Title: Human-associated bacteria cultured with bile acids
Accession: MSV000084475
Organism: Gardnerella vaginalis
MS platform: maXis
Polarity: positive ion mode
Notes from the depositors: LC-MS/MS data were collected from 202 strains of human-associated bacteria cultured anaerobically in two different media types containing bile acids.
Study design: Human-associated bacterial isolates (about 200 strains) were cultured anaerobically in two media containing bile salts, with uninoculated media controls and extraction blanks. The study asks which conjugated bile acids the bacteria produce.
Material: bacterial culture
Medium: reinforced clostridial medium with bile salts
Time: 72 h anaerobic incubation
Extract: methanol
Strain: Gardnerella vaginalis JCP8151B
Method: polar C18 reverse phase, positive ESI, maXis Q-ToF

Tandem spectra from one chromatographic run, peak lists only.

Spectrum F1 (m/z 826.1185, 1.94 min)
146.060:5 159.094:2 188.071:28 189.074:7 205.098:12 539.999:2 622.030:100 623.035:13 624.029:2 644.004:2

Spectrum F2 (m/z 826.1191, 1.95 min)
146.061:4 188.071:36 189.077:5 205.097:20 206.096:2 539.994:3 621.959:3 622.031:100 623.034:17 624.021:2

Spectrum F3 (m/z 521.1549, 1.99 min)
146.028:100 147.077:13 188.072:25 217.064:46 230.138:48 241.081:25 245.060:38 259.093:16 298.142:26 435.221:14

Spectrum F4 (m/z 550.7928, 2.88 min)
136.075:15 183.150:11 213.087:11 217.133:10 230.114:100 235.144:19 245.131:11 252.134:10 337.224:32 365.219:27

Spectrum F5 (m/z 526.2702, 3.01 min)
120.084:38 169.135:57 197.128:48 217.135:52 229.154:100 313.152:31 341.151:36 343.164:29 361.182:40 474.742:30

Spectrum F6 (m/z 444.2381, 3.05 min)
116.069:100 130.093:20 171.146:16 183.146:17 240.172:19 245.136:21 259.140:15 382.192:20 408.190:26 410.209:21

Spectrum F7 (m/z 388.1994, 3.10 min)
120.081:54 166.086:28 171.149:100 177.103:25 197.129:55 199.142:26 297.146:26 359.663:26 362.162:28 368.669:73

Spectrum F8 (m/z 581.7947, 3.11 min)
102.057:11 171.147:31 410.210:18 433.691:16 482.718:12 509.264:14 523.255:14 532.259:53 532.758:29 581.794:100

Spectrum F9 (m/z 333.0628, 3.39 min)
84.047:6 121.093:8 130.064:41 131.068:7 132.087:6 156.078:10 184.939:8 188.949:7 260.885:6 333.064:100

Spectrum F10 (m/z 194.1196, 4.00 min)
85.074:7 96.064:6 106.002:7 107.049:38 111.982:5 124.087:5 135.044:100 136.047:25 147.040:7 174.952:5

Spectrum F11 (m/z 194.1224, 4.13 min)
79.053:7 102.973:8 107.049:62 108.053:10 114.928:7 117.001:7 123.095:8 135.044:100 136.048:29 157.016:9

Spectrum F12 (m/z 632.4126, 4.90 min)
337.256:7 355.264:100 356.269:33 373.275:26 374.274:9 431.279:19 447.238:15 465.254:31 466.256:10 483.262:7

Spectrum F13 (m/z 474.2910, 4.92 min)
355.262:68 356.265:12 430.244:6 431.275:100 432.284:26 447.244:22 448.245:12 449.288:7 465.251:44 466.259:20

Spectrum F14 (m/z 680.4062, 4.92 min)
84.083:15 248.176:12 355.263:100 356.265:33 373.273:44 410.759:12 419.767:14 428.773:12 437.774:21 651.407:13

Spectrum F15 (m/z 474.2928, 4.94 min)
355.262:69 356.265:27 373.280:9 431.277:100 432.278:37 447.239:24 448.247:11 465.252:71 466.266:13 472.303:8

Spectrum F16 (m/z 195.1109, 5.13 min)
107.048:33 107.075:7 111.055:6 135.044:100 136.047:15 152.091:10 154.076:6 170.908:6 178.935:8 195.115:6

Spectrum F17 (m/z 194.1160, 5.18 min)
80.057:6 91.054:6 107.049:54 113.961:6 131.001:8 133.963:6 135.044:100 136.046:18 168.997:8 174.103:9

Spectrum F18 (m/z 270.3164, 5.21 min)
95.084:7 102.130:9 137.100:9 178.934:16 186.221:92 193.035:10 208.068:7 213.908:13 221.044:9 270.314:100

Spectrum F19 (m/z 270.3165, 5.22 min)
85.100:12 102.128:16 118.943:5 158.185:9 184.207:12 186.223:66 187.225:7 251.115:5 263.102:5 270.317:100

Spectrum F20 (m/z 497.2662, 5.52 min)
83.062:34 136.921:9 231.020:13 251.062:13 284.868:8 291.022:12 363.888:11 437.193:100 438.198:31 489.153:13

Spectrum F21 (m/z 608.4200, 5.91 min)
357.279:100 358.282:32 359.285:5 403.269:6 412.276:4 431.246:13 432.249:6 449.257:23 450.258:6 467.268:12

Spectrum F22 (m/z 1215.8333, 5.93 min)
431.253:5 437.261:3 449.258:2 823.540:100 824.542:53 825.549:15 826.548:4 827.538:2 829.559:11 830.553:2

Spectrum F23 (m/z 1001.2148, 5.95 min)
357.278:17 358.280:4 599.419:5 599.913:4 608.420:100 608.921:85 609.421:27 609.921:9 610.420:7 823.536:7

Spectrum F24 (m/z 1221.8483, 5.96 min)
437.264:56 438.267:15 823.545:8 824.543:25 825.545:25 826.545:9 827.536:6 829.555:100 830.560:55 831.560:19

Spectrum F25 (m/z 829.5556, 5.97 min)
358.284:3 415.279:7 416.281:3 437.199:19 437.264:100 438.195:5 438.268:25 757.520:5 825.546:3 829.549:3

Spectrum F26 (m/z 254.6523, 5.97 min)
105.073:19 107.087:27 147.116:18 168.083:18 184.092:30 197.108:28 216.124:18 221.089:23 225.132:100 234.138:49

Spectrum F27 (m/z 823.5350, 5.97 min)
431.264:23 437.206:9 437.265:23 449.261:8 467.283:10 609.400:10 627.377:11 627.902:14 807.548:10 823.539:100

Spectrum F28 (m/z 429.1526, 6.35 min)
90.975:89 121.099:8 158.964:24 185.150:14 226.950:8 243.924:16 258.084:10 311.293:100 312.307:10 385.274:10

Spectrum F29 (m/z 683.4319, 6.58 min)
158.963:13 200.097:9 200.948:8 209.156:9 216.930:8 225.081:9 255.159:10 483.272:8 681.346:10 683.433:100

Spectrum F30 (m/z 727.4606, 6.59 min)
158.958:7 226.951:17 228.955:7 252.874:7 300.891:10 320.867:10 342.211:8 352.837:8 667.206:7 727.461:100

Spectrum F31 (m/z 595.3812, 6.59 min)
90.978:14 120.989:17 128.953:13 158.968:10 185.887:14 200.956:23 252.879:19 320.859:9 510.279:11 595.378:100

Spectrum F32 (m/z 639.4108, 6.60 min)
128.956:3 158.964:6 174.954:4 184.070:4 197.086:6 230.965:4 336.934:5 368.894:4 375.192:5 639.408:100

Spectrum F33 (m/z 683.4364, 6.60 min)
197.099:5 200.951:9 226.952:8 302.910:6 410.943:5 423.269:7 424.163:6 437.144:5 681.909:6 683.433:100

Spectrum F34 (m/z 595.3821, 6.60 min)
184.888:6 200.947:8 252.877:20 270.196:8 284.881:5 287.146:7 320.856:12 338.345:6 591.513:6 595.383:100

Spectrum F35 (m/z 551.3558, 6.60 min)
164.921:5 200.950:8 216.923:6 231.215:6 244.890:7 282.264:6 345.243:6 419.176:6 438.272:8 551.357:100

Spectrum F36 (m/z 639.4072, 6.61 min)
90.978:4 111.034:5 125.055:5 158.967:7 184.069:7 227.882:5 250.085:4 252.877:12 513.245:5 639.408:100

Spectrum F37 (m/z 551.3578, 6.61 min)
184.893:6 234.921:5 287.145:5 293.212:5 298.344:8 323.285:5 345.240:16 465.239:5 484.267:6 551.355:100

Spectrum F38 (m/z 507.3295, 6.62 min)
98.034:7 163.110:9 226.874:8 243.128:7 264.862:6 283.267:10 313.174:9 357.967:11 460.357:7 507.327:100

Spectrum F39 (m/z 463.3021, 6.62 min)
90.979:11 158.966:6 161.017:9 300.884:15 377.177:12 377.198:12 391.213:7 417.279:6 443.175:10 463.303:100

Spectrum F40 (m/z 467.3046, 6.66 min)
125.074:12 128.955:17 149.134:15 166.140:11 184.897:12 330.241:16 334.113:12 422.347:12 464.299:26 467.307:100

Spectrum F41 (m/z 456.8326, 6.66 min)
95.082:47 97.102:62 184.886:100 228.235:38 252.878:65 253.880:45 270.995:51 357.153:49 386.154:52 454.437:44

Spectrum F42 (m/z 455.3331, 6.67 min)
184.888:22 194.113:7 252.886:6 283.264:6 309.127:10 316.170:6 347.214:6 383.274:9 391.340:6 455.333:100

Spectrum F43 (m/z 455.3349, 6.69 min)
184.890:27 186.889:5 200.200:6 283.268:5 300.905:4 311.206:4 325.171:5 425.443:6 453.234:6 455.334:100

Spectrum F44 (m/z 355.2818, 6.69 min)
91.980:11 99.026:21 103.025:19 105.039:12 133.095:10 134.068:12 220.072:11 333.274:15 353.265:13 355.283:100

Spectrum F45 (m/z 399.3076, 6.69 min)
114.090:8 215.175:7 218.193:7 283.188:8 284.819:7 329.263:7 341.180:9 343.211:9 344.208:8 399.306:100

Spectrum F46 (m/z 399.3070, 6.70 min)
83.085:11 128.954:21 146.135:6 158.975:11 205.114:6 283.265:8 296.308:11 361.137:12 368.176:9 399.310:100

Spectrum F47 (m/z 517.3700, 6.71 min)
109.046:8 166.097:10 219.076:8 234.147:9 264.930:10 269.131:8 360.861:9 498.524:9 515.375:8 517.372:100

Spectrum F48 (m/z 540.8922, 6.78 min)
88.076:10 90.978:15 200.952:100 214.923:11 226.950:22 256.263:35 279.079:11 311.297:37 451.207:11 538.579:15

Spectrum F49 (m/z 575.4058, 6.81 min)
122.949:11 128.952:22 158.964:18 200.951:12 319.017:13 448.075:11 450.197:15 499.205:15 572.404:15 575.414:100

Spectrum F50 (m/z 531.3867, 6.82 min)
90.977:21 158.962:12 173.009:7 200.953:17 226.949:7 283.265:8 418.156:8 420.834:7 529.350:7 531.385:100

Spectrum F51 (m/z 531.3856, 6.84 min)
90.977:20 101.060:6 164.938:7 200.951:14 226.953:16 258.015:7 283.261:20 329.087:7 485.049:6 531.387:100

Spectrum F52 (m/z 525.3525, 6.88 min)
90.979:8 184.893:9 252.877:11 321.866:8 422.828:10 475.327:8 522.358:11 522.598:22 523.274:8 525.347:100

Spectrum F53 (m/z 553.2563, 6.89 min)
140.071:8 226.954:11 275.227:6 282.282:8 424.840:6 437.269:6 484.957:7 550.629:100 551.633:39 553.257:71

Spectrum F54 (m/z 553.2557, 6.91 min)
184.983:3 267.055:3 268.127:3 298.345:6 393.665:4 419.190:13 550.630:49 551.338:6 551.634:26 553.257:100

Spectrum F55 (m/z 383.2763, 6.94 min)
83.086:5 95.083:5 110.112:6 121.030:6 123.064:6 137.056:6 165.086:6 239.110:5 270.205:6 383.278:100

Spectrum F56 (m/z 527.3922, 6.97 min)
90.977:6 128.951:10 184.887:11 226.947:10 284.303:5 297.276:9 457.330:8 525.285:12 525.351:7 527.390:100

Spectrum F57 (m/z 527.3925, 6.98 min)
158.966:9 190.929:6 212.944:5 240.271:5 283.262:6 311.292:6 451.262:6 454.109:6 525.343:7 527.390:100

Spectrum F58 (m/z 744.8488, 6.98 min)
83.060:6 158.965:17 200.951:100 201.948:8 226.953:10 268.944:9 336.930:51 338.941:7 404.916:11 585.184:10

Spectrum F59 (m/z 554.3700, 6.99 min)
90.978:25 158.968:20 216.922:41 226.954:42 358.145:10 550.625:13 551.247:10 551.632:56 552.631:30 554.373:100

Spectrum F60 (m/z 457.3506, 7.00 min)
109.098:7 171.008:7 184.884:30 245.057:8 252.871:12 299.162:7 367.219:7 398.199:8 455.258:7 457.350:100

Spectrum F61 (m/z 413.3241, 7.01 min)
80.950:6 119.091:5 172.991:6 181.075:6 184.889:8 191.083:7 345.258:7 369.238:5 397.249:6 413.323:100

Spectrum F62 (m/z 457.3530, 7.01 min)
82.074:11 90.975:6 123.019:11 164.943:11 184.889:32 226.954:6 322.144:8 437.220:9 455.276:16 457.351:100
